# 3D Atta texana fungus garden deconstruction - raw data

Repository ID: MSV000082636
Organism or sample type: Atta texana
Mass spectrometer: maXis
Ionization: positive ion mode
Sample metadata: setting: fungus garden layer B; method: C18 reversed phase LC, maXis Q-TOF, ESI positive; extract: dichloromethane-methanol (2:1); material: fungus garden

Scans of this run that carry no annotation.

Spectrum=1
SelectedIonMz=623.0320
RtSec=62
mz,Abund
269.9367,4.8
287.9477,4.5
289.9417,6.8
329.9556,3.7
331.9537,10.6
333.9501,5.2
351.9603,8.4
353.9561,6.5
393.9702,21.1
395.9660,5.3
413.9774,12.8
415.9721,14.3
455.9872,17.5
457.9831,6.2
475.9955,23.5
477.9901,42.5
478.9937,5.1
540.0059,91.9
541.0084,13.4
558.0159,32.2
559.0200,5.1
623.0325,100.0

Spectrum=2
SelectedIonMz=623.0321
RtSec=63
mz,Abund
125.9917,3.8
287.9454,3.6
289.9423,6.4
290.9281,5.9
291.9399,3.4
331.9550,11.8
333.9500,3.3
351.9596,7.9
352.9437,3.4
353.9572,4.3
373.9674,3.7
393.9708,22.5
395.9656,5.3
413.9760,14.3
415.9734,15.9
416.9559,3.8
455.9873,21.3
457.9843,6.3
475.9943,22.2
477.9900,33.9
478.9908,5.5
540.0063,100.0
541.0105,11.5
558.0178,34.3
559.0208,5.1
623.0323,94.4

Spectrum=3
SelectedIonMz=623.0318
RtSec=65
mz,Abund
287.9468,3.8
289.9417,6.4
290.9276,4.7
291.9380,4.0
329.9572,3.8
331.9526,11.8
351.9585,7.9
352.9436,3.6
353.9557,4.8
373.9632,3.7
393.9695,22.2
413.9759,14.9
415.9718,11.7
455.9873,20.5
457.9829,6.2
475.9928,23.5
477.9894,39.7
478.9902,3.5
540.0064,100.0
541.0089,11.4
558.0164,33.0
559.0211,4.1
623.0328,98.3

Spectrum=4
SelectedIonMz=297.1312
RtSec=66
mz,Abund
95.0867,6.4
102.0534,7.8
120.0757,12.5
121.0667,7.2
121.0843,10.1
122.0985,7.3
128.0696,7.4
136.0779,21.0
137.0786,9.7
151.0353,6.9
159.0837,7.7
166.0862,11.4
166.1626,6.9
174.1013,7.5
179.0721,7.1
181.0834,7.1
182.0054,6.6
189.0338,7.7
190.0865,6.5
191.0242,6.0
197.0915,6.7
207.1185,6.9
210.9247,6.1
213.0879,6.4
215.0666,7.4
221.1117,6.5
229.0315,7.6
231.1103,8.8
242.0913,6.4
257.2614,6.3
277.1170,9.6
279.1188,9.2
281.1377,6.9
291.0822,9.0
295.1257,9.0
297.1332,100.0

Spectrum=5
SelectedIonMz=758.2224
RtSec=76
mz,Abund
149.0480,9.9
167.0552,42.0
207.0320,6.6
223.0602,7.5
224.0656,5.9
225.0436,23.6
226.0392,4.6
239.0944,49.0
240.0937,11.2
281.0525,19.5
285.0119,10.8
286.0023,10.2
297.0884,5.7
299.0625,100.0
300.0638,29.3
301.0610,18.7
341.0118,5.6
342.0188,5.8
344.9788,16.8
346.9762,4.6
355.0705,26.6
356.0704,8.1
359.0278,46.9
360.0311,12.4
361.0315,6.9
372.1203,4.5
415.0393,20.1
416.0403,11.2
417.0362,4.2
429.0882,13.7
430.0800,4.2
503.1089,19.9
504.1093,6.1
505.1032,5.0
506.1021,5.2
536.1402,4.2

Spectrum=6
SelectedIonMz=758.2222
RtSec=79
mz,Abund
149.0425,14.1
167.0552,33.4
168.0552,4.5
221.0838,8.2
222.0870,5.7
225.0420,17.9
226.0466,6.5
227.0257,9.4
239.0965,31.3
240.0954,7.1
241.0912,6.0
281.0543,11.5
282.0539,5.6
285.0117,8.2
295.1024,5.4
296.1025,5.1
299.0627,100.0
300.0635,31.2
301.0559,12.4
318.0774,4.3
341.0164,6.6
344.9802,17.5
355.0673,20.3
356.0692,16.8
359.0297,45.8
360.0333,11.3
361.0134,11.1
373.0657,4.3
415.0357,24.7
416.0341,7.1
417.0404,5.6
429.0856,14.1
430.0981,7.3
475.0128,5.5
503.1037,5.6
504.1069,4.6

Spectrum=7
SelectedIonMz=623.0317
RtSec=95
mz,Abund
269.9370,5.5
287.9484,5.1
289.9427,6.8
290.9291,4.6
291.9388,4.4
309.9512,3.5
329.9586,5.0
331.9524,12.2
333.9495,3.4
351.9597,10.3
353.9543,4.6
373.9632,3.7
393.9696,24.8
395.9653,4.3
413.9772,14.5
415.9702,13.3
455.9868,21.7
457.9830,7.5
475.9920,22.8
477.9884,40.9
478.9874,4.6
540.0054,100.0
541.0061,12.7
558.0146,35.6
559.0186,4.7
623.0303,96.1

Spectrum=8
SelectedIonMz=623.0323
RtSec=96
mz,Abund
269.9349,3.4
274.9330,3.3
287.9467,5.0
289.9407,7.7
290.9265,4.7
291.9393,4.3
329.9580,4.5
331.9529,11.0
333.9476,4.4
351.9612,8.3
352.9467,3.3
353.9560,5.4
373.9638,4.0
393.9702,21.7
395.9654,4.2
413.9772,15.8
415.9734,13.7
455.9875,19.4
457.9833,5.4
475.9937,22.1
477.9899,37.7
478.9866,4.0
540.0066,100.0
541.0090,13.6
558.0178,31.7
559.0219,4.0
623.0321,89.2

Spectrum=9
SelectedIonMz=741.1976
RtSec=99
mz,Abund
116.0722,7.5
149.0418,9.1
167.0548,38.7
221.0844,6.0
225.0421,40.2
239.0947,31.2
240.0509,5.6
275.0626,6.0
281.0534,16.8
285.0056,6.7
299.0623,100.0
300.0603,29.5
301.0639,6.5
303.0108,5.7
303.0736,4.7
305.0178,5.4
305.0535,5.3
326.1653,5.0
341.0185,7.7
342.2101,5.4
342.9963,4.8
344.9760,13.5
355.0674,24.3
357.0741,6.3
359.0293,21.6
360.0287,11.0
400.1489,5.3
413.1732,4.7
415.0364,29.5
416.0396,16.4
418.9981,5.3
457.1427,4.9
461.0479,4.7
528.0908,5.7
622.0077,6.4
623.0486,5.3

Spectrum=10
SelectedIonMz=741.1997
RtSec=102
mz,Abund
167.0537,34.5
168.0577,15.4
169.1039,6.0
197.0878,9.5
220.1241,9.0
225.0415,10.2
226.0489,8.6
239.0922,29.0
240.0893,6.4
241.1038,7.3
282.0633,11.1
285.0108,5.7
286.0157,6.2
299.0630,100.0
300.0638,19.4
301.0625,25.9
316.1272,6.1
327.1747,5.5
335.0764,5.6
341.0270,13.7
344.9715,15.2
345.9773,7.6
355.0745,15.8
359.0279,37.3
360.0277,12.4
361.0460,6.1
415.0253,16.4
416.0391,15.4
426.0065,6.2
429.0897,14.1
437.1036,7.8
442.1483,10.3
456.1092,5.7
555.1861,7.0
622.0220,10.9
661.0384,5.7

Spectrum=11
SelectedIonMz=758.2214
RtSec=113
mz,Abund
149.0482,7.7
167.0588,44.4
168.0614,7.1
221.0816,5.5
223.0591,6.0
225.0418,24.4
239.0934,38.7
240.0952,21.6
281.0480,15.7
285.0154,5.8
286.0097,12.0
299.0613,100.0
300.0560,20.5
301.0652,25.3
303.0241,11.4
313.1142,6.0
322.0798,9.0
341.0190,7.6
342.0121,7.2
343.0083,9.3
344.9795,8.8
355.0689,31.3
356.0717,14.8
357.0705,13.6
359.0309,58.1
360.0300,17.0
361.0274,21.2
362.0303,6.7
373.0869,14.5
415.0348,28.2
416.0342,14.0
417.0189,8.3
429.0917,20.2
430.0823,7.3
503.1117,8.8
504.1048,16.0

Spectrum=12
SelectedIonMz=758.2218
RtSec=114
mz,Abund
149.0453,13.6
167.0559,32.8
168.0557,8.1
223.0631,5.1
225.0424,38.2
239.0924,49.3
240.0901,7.8
281.0540,12.7
285.0066,6.1
297.1623,5.1
299.0636,100.0
300.0618,19.9
301.0594,10.0
328.1703,6.7
341.0138,5.1
342.0235,7.6
344.9827,13.8
345.9767,13.8
346.9695,5.2
355.0694,41.0
356.0720,9.0
357.0648,10.7
359.0321,47.0
360.0304,17.6
361.0296,12.7
361.0609,5.7
369.1318,5.4
385.1009,6.5
415.0371,23.4
416.0231,7.7
417.0276,10.4
429.0926,27.2
430.0904,9.9
431.0861,10.9
503.1014,15.7
504.1175,7.0
